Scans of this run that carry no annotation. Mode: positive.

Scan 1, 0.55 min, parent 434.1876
434.1860 999
215.0839 145
137.0451 138
432.1570 102
317.2136 90
201.0723 85
130.0572 79
272.1186 77
146.0618 75
155.1165 75
372.1848 75
221.1203 69
306.1339 69
331.0510 69

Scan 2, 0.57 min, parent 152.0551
152.0580 999
121.0656 153
135.0247 125
88.9933 103
128.0158 66
142.0358 53

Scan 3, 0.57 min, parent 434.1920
434.1867 999
432.2162 131
137.0462 97
201.0670 94
374.1701 76
169.0977 75
432.1418 71
416.1749 70
432.0962 65
237.0872 63
399.1839 63
320.1502 57
127.0826 52
417.2361 48

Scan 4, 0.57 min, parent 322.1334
322.1371 999
182.0811 177
227.0989 156
176.0756 92
202.0791 87
204.1009 87
303.1676 87
173.0827 85
320.1013 85
129.0799 83
146.1000 83
236.9690 83
126.1273 80
178.0518 80

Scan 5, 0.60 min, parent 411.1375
411.1373 999
321.0988 164
182.0699 158
409.1894 138
281.0410 102
287.0172 97
138.0647 95
314.0799 95
392.0953 95
235.0422 92
348.9757 89
312.8830 84
392.1610 82
355.9080 79

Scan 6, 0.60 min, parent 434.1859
434.1881 999
169.0951 166
323.1614 102
416.1789 84
392.1693 79
374.1609 78
127.0390 77
306.1339 70
235.0612 68
417.1643 67
127.0847 61
189.0038 61
378.1480 55
432.2163 55

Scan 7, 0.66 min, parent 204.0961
204.0993 999
135.0489 152
186.1097 136
186.0549 120
164.0488 114
128.0728 107
187.1723 101
143.0272 98
159.1127 95
175.0898 95
111.0437 89
126.0515 89
159.0024 89
138.0547 82

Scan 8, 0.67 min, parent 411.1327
411.1375 999
321.1078 212
409.1924 103
344.0827 96
189.0521 75
346.1332 75
249.0970 71
394.1279 71
189.0939 60
166.0831 58
314.0407 58
267.0948 55
303.1608 55
204.0847 53

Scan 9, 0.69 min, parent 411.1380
411.1385 999
321.1084 139
393.1265 128
409.1568 119
269.0657 82
168.0647 80
343.1337 77
232.0950 72
354.1257 63
248.0556 60
269.0019 59
296.0747 55
393.1970 54
326.0923 51

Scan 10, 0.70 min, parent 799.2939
411.1422 999
160.0744 553
412.1374 196
602.2148 138
298.0901 132
398.1415 107
414.1806 107
411.0702 101
527.0883 98
730.0920 95
497.0216 92
548.0831 92
196.0387 89
213.0703 89

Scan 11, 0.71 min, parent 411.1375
411.1361 999
393.1287 107
394.1308 103
166.0813 83
152.0553 76
327.9377 71
164.0470 66
290.0760 64
160.0780 63
158.0231 58
192.1271 58
293.0991 58
321.1061 58
374.0837 49

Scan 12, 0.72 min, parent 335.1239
220.1174 999
148.0607 235
333.1483 164
221.1202 144
335.1276 114
168.0476 88
182.0849 77
263.0537 72
279.1322 67
150.0555 65
192.0694 65
317.1091 65
166.0835 64
250.0399 60

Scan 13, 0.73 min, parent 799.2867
411.1382 999
412.1348 370
160.0782 232
265.0544 153
228.1199 137
192.0632 107
214.0416 101
468.1639 101
128.1089 98
210.0750 95
622.0432 95
393.1382 92
222.1310 89
310.0485 86

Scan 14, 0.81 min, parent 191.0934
160.0756 999
147.0259 145
100.0205 115
172.0379 111
138.9607 108
129.0654 101
146.0259 95
150.0272 91
146.0712 84
143.9673 81
148.0762 81
162.0554 81
109.0778 74
110.9750 74

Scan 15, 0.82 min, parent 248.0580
230.0495 999
184.0452 470
248.0544 257
185.0423 252
156.0502 160
218.0771 105
202.0997 94
158.0267 92
127.0313 85
170.0943 80
202.0537 80
216.0448 78
231.0563 78
184.0734 76

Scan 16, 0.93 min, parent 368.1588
227.1007 999
262.1160 695
368.1603 496
335.1225 383
192.0645 341
116.0681 317
323.1224 275
353.1318 253
156.0761 251
164.0700 230
97.0291 222
162.0545 215
107.0481 194
239.1037 177

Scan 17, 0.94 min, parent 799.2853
411.1366 999
799.2811 167
412.1371 148
160.0770 61
227.1011 61
413.1586 61
411.0683 57
321.1044 56
318.1425 54
622.0189 53
440.0276 48
623.6370 48
102.0516 43
314.0876 43

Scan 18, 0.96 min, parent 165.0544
165.0545 999
121.0305 185
108.0474 169
103.0473 91
134.0182 91
120.0799 86
105.0565 83
123.0499 77
132.0229 72
147.0812 72
142.9656 66

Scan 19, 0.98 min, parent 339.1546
339.1536 999
160.0771 774
177.1058 172
132.0812 160
275.1431 160
293.1544 155
152.0746 142
242.1031 132
161.0758 125
187.0894 115
319.1343 100
128.0704 92
247.0550 90
140.0932 87

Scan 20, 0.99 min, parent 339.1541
339.1533 999
160.0735 356
177.1040 125
337.1508 99
117.0551 64
286.1235 60
187.0873 51
322.1347 51
321.1459 47
337.1785 45
128.0883 44
128.0525 42
208.1164 42
292.0969 42

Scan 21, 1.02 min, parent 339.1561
339.1544 999
160.0736 297
161.0786 122
132.0841 120
177.1036 85
132.0436 82
321.1422 67
180.0639 61
295.1488 50
181.0951 42
293.1439 41
233.0794 39
291.1387 39
302.0921 37

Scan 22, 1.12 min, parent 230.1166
230.1140 999
129.1019 172
130.0874 129
184.1331 126
215.0889 104
168.1436 98
213.1241 98
214.0698 95
172.9415 92
171.0944 89
184.0940 83
200.0730 74
170.0497 70
208.9863 70

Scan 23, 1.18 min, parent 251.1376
251.1357 999
160.0775 429
132.0457 161
161.0807 123
129.0997 102
229.0874 80
109.0676 78
158.0631 78
153.1063 74
133.0864 69
132.0151 67
143.0688 63
191.1340 61
132.0802 59

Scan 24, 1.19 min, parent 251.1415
160.0738 999
132.0813 365
142.0619 239
218.0802 216
178.0296 171
208.9535 167
206.0388 162
92.0681 158
102.9240 153
210.1215 149
240.1069 144
232.1158 135
116.0553 126
161.0804 126

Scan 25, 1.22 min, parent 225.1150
165.0538 999
121.0281 201
166.0579 79

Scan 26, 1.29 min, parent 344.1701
344.1717 999
238.1297 550
342.1479 230
192.1252 213
220.1179 192
107.0481 174
240.1385 139
162.0929 130
183.0591 121
266.0361 118
234.1149 115
239.1303 112
120.0845 109
189.0401 109

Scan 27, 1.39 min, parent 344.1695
344.1700 999
238.1284 580
192.1245 485
220.1198 216
342.1662 160
107.0481 144
150.0804 107
196.0993 105
120.0275 93
283.1265 77
144.1040 69
226.0603 69
309.1188 69
202.1104 65

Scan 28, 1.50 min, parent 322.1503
322.1456 999
160.0751 789
303.1288 494
132.0445 349
239.1288 349
241.1319 343
152.0722 307
262.1252 277
320.1360 259
216.0685 229
276.1381 223
274.1354 217
114.9526 205
94.0636 187

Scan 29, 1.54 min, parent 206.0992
188.0712 999
146.0595 551
170.0590 109
118.0611 107
189.0730 89
147.0647 73
204.1085 70
145.0548 67
159.0879 62
115.9887 54
161.0493 51
144.0812 43
147.0318 43
190.0772 41

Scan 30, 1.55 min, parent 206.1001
188.0690 999
146.0603 244
159.0914 123
144.0782 98
132.0760 95
118.0655 87
189.0732 84
143.0732 60
170.0596 54
145.0826 49
142.0667 38
160.0918 38
161.1069 32
115.0535 29

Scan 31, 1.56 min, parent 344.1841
238.1274 999
192.1229 412
220.1194 162
239.1493 122
254.2922 120
150.0805 115
107.0494 110
342.1493 107
174.0932 102
342.2056 85
202.1006 80
96.0446 77
82.0407 75
166.0602 72

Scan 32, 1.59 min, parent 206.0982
188.0702 999
146.0591 403
189.0718 138
118.0643 112
159.0907 74
144.0789 68
143.0740 42
132.0808 34
147.0636 27
183.0389 20

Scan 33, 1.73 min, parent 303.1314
303.1309 999
160.0746 194
259.1162 146
268.0823 135
301.1436 126
257.1204 123
272.1011 121
284.1488 115
255.1409 107
211.0875 104
267.0713 104
194.0278 98
269.1146 95
170.0235 90

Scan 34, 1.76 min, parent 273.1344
214.0859 999
215.0937 759
217.1129 490
171.0760 461
255.1373 432
255.1120 394
128.0690 336
231.9960 327
236.0790 327
133.0848 307
172.0812 307
193.1140 307
232.9928 288
185.0719 279

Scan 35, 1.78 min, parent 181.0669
124.0541 999
127.0459 397
157.9703 386
157.0321 375
171.9629 329
123.0459 307
166.1192 307
168.0356 295
95.9720 238
163.0789 238
118.9442 216
139.9603 216
109.0248 182

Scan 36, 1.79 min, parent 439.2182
439.2157 999
437.1925 214
177.1139 140
419.2130 137
295.1701 135
421.1992 132
347.1763 123
348.1146 123
160.0800 121
422.2161 121
245.1048 115
211.1323 110
421.2432 110
183.0978 102

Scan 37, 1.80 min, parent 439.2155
439.2200 999
421.2119 202
437.2206 170
213.1222 130
421.1287 96
180.1141 90
437.1703 83
291.1647 81
256.1274 78
218.1195 70
391.2204 67
293.0360 63
257.1423 61
265.1027 61

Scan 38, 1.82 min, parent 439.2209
439.2190 999
437.2009 184
295.1671 163
421.2047 135
256.1302 122
252.1145 113
419.2030 110
177.0578 101
84.9395 99
421.2753 96
182.0955 94
132.1064 92
203.0906 90
249.0826 87

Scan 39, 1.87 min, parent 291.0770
289.0889 999
291.0789 516
289.1263 183
273.1233 180
272.1161 168
275.1195 159
239.0724 153
271.1010 153
226.1100 144
231.0648 135
236.7751 123
234.0527 117
178.1318 108
76.0376 105

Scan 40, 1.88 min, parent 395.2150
395.2147 999
377.2071 402
216.1199 260
232.1317 237
393.1751 174
393.2428 166
238.1460 155
341.1859 150
214.1222 139
308.1462 129
306.1353 124
116.0674 113
122.0594 110
167.0806 110

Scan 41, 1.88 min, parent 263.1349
261.1303 999
263.1343 291
175.0908 34
247.0456 34
160.0684 31
161.0773 31
117.0686 30
169.0659 30
216.7888 30
216.0739 29
200.0672 28
217.0370 28
261.0530 28
131.0448 27

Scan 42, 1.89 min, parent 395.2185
395.2148 999
377.2097 259
232.1323 178
216.1218 174
393.2340 152
233.1351 147
359.1901 145
260.1260 124
308.1537 121
186.0843 119
206.1100 107
190.1179 97
250.1449 97
214.1229 93

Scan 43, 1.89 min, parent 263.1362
261.1305 999
263.1352 484
261.0994 97
204.0653 77
217.1328 53
244.0084 53
182.0625 52
160.0761 51
206.1176 51
174.0927 48
198.0461 45
110.0372 40
260.0133 40
136.0714 39

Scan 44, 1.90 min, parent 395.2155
395.2147 999
359.1988 226
377.1997 211
393.1713 114
134.0918 83
233.1356 70
216.1185 67
393.2205 65
172.1128 64
205.0245 64
232.1366 58
290.1321 58
86.0970 55
149.0613 55

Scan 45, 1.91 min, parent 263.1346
261.1299 999
263.1354 206
246.0739 24
193.1210 22

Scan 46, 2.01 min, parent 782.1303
144.0789 999
161.1076 418
622.0278 278
145.0826 239
396.0263 109
162.1067 107
428.0487 95
155.0589 93
469.1327 93
407.1923 90
751.7800 87
208.0968 81
211.0293 81
287.0672 81

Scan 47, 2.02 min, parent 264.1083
264.1058 999
251.0963 222
246.0942 215
190.0747 173
122.0690 146
218.1134 146
136.9330 139
218.1330 139
246.9954 139
118.9186 125
124.0492 125
231.0747 125
188.1526 121
201.0648 121

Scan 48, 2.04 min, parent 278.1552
218.0818 999
132.0444 449
190.0847 267
146.0601 191
186.0914 182
278.1569 148
144.0785 122
219.0847 109
156.0804 70
128.0524 54
133.0524 53
259.1142 50
217.1124 48
191.0855 45

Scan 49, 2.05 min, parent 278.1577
218.0790 999
132.0442 497
190.0845 438
146.0597 288
278.1545 230
219.0870 109
186.0927 85
147.0616 82
144.0820 77
262.1089 65
158.0981 63
87.0455 60
261.1281 50
173.0795 49

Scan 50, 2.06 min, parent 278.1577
218.0803 999
190.0848 400
132.0436 400
146.0582 274
219.0814 138
191.0892 96
133.0444 59
204.1010 54
260.1001 53
144.0805 44
242.0705 43
247.1110 40
262.1086 39
145.0862 37

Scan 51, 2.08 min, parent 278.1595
218.0802 999
132.0431 616
190.0855 555
146.0598 246
219.0836 192
260.0999 95
147.0640 84
176.0751 69
186.0918 62
220.0959 58
86.0610 49
156.0766 38
87.0452 37
232.0953 34

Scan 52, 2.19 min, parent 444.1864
220.1187 999
221.1201 148
442.1428 121
302.1416 119
257.1022 107
161.0629 103
211.0765 103
272.0970 100
331.1368 96
442.2102 96
363.1636 89
397.1600 89
172.0058 87
351.7778 87

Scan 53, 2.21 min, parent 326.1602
220.1182 999
326.1605 902
148.0612 205
107.0497 145
221.1187 64
324.1631 56
250.1044 55
190.0869 54
161.0667 41
186.0833 38
234.1133 38
149.0695 36
172.0729 36
213.1269 36

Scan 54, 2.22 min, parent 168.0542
168.0536 999
148.0552 134
139.0516 106
126.0443 100
135.0471 71
155.0448 68
146.0416 58
84.9635 48
159.0715 45
89.0627 43
131.0052 42
163.0244 39
117.0382 37
146.0185 35

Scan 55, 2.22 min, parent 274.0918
180.0499 999
274.0909 305
168.0534 206
120.0790 172
257.1318 141
107.0452 133
237.0579 133
215.0814 123
258.1118 120
121.0965 97
231.1342 97
134.0600 94
181.0409 91
205.0818 91

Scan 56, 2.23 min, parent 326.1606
220.1189 999
326.1600 802
148.0613 215
221.1225 93
107.0494 82
311.1329 32
136.0612 30
265.1282 24
149.0636 21

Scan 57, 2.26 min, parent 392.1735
312.2155 999
253.1416 224
313.2212 141
235.1326 44
191.1056 44
392.1698 34
147.0836 32
254.1472 30
314.2241 28
294.2008 28
390.1982 27
390.1441 24
160.0769 23
125.0580 23

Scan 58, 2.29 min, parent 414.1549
414.1555 999
275.1238 539
395.2884 70
293.1313 60
276.1258 59
235.1318 58
281.1463 55
116.0718 54
257.1474 54
177.0894 53
280.1931 53
154.0530 51
238.1199 48
197.0611 45

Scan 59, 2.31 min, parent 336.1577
276.1332 999
234.1234 636
303.1414 435
246.1231 425
334.1802 313
318.1427 303
247.1291 277
230.1306 244
146.0662 237
277.1372 208
334.1185 194
300.1318 175
143.1175 165
152.0691 165

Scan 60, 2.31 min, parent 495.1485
495.1478 999
492.1856 96
164.0745 85
375.2056 83
492.2803 72
493.1674 70
333.1864 65
477.1898 65
142.9413 64
188.0704 60
480.2160 57
332.1071 56
162.0539 52
430.6857 51

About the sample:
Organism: Homo sapiens
Instrument: maXis impact HD
Run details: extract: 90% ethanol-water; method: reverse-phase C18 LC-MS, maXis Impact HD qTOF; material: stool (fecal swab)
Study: American Gut Phase 1 - Metabolomics
